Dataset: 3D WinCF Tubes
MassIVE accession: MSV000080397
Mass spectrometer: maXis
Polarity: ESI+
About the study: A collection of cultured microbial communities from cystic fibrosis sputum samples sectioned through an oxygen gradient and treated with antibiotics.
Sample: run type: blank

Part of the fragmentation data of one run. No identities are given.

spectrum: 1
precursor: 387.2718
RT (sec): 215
# m/z (Th),Abund (%)
118.9928,19
161.9962,15
179.0346,19
205.1289,100
206.1363,16
259.0830,20
272.9319,20
277.1186,15
325.9416,18
334.7643,16

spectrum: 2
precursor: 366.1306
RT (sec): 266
# m/z (Th),Abund (%)
106.0605,24
114.0340,20
115.0377,31
160.0426,100
173.0713,24
201.0666,58
249.0928,26
287.0817,20
306.1319,21
333.0910,65

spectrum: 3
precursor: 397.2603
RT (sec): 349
# m/z (Th),Abund (%)
83.0505,15
107.0465,51
108.0550,18
119.0725,26
149.0611,52
163.1096,50
219.1714,29
267.1256,100
268.1276,23
323.1889,34

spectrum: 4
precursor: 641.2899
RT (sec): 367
# m/z (Th),Abund (%)
119.0827,14
233.0753,47
242.0828,10
300.1114,82
367.1496,100
367.6508,39
368.1544,15
434.1855,37
434.6873,45
435.1866,10

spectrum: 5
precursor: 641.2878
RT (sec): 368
# m/z (Th),Abund (%)
119.0819,9
233.0748,30
242.0785,9
300.1104,100
367.1481,81
367.6512,32
434.1857,30
434.6856,30
435.1842,10
437.1956,14

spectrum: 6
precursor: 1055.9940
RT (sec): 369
# m/z (Th),Abund (%)
300.1217,24
430.2327,17
434.1833,100
434.2502,19
434.6884,90
435.1825,37
641.2863,52
641.7842,32
642.3029,20
642.8063,18

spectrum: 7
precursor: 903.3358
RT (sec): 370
# m/z (Th),Abund (%)
259.0730,8
407.9907,8
415.2158,8
437.1958,12
449.8967,10
471.1715,8
489.1322,100
490.1401,26
491.1331,25
492.1344,11

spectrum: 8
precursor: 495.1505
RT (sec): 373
# m/z (Th),Abund (%)
143.0858,14
175.1460,12
277.0771,13
306.0776,13
314.2131,12
365.8902,13
379.3077,12
437.1931,100
438.2016,29
451.1881,12

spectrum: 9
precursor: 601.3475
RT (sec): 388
# m/z (Th),Abund (%)
140.0678,5
184.0726,5
277.0555,5
304.9137,5
321.2357,6
323.1603,100
324.1645,41
325.1575,12
335.1548,7
413.7771,5

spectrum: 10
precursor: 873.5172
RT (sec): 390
# m/z (Th),Abund (%)
317.1395,5
335.1511,11
353.1604,7
539.2691,7
540.2753,6
595.3293,100
596.3333,44
597.3341,10
613.3436,6

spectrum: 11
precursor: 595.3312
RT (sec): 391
# m/z (Th),Abund (%)
248.0613,10
301.1761,9
317.1425,44
323.1587,14
324.1635,12
335.1531,100
336.1583,15
353.1648,44
354.1660,16
539.2595,15

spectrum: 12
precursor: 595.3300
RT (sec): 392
# m/z (Th),Abund (%)
317.1425,56
323.1606,11
335.1519,100
336.1564,27
353.1618,58
354.1681,10
535.2307,9
539.2675,21
540.2734,10
595.3335,18
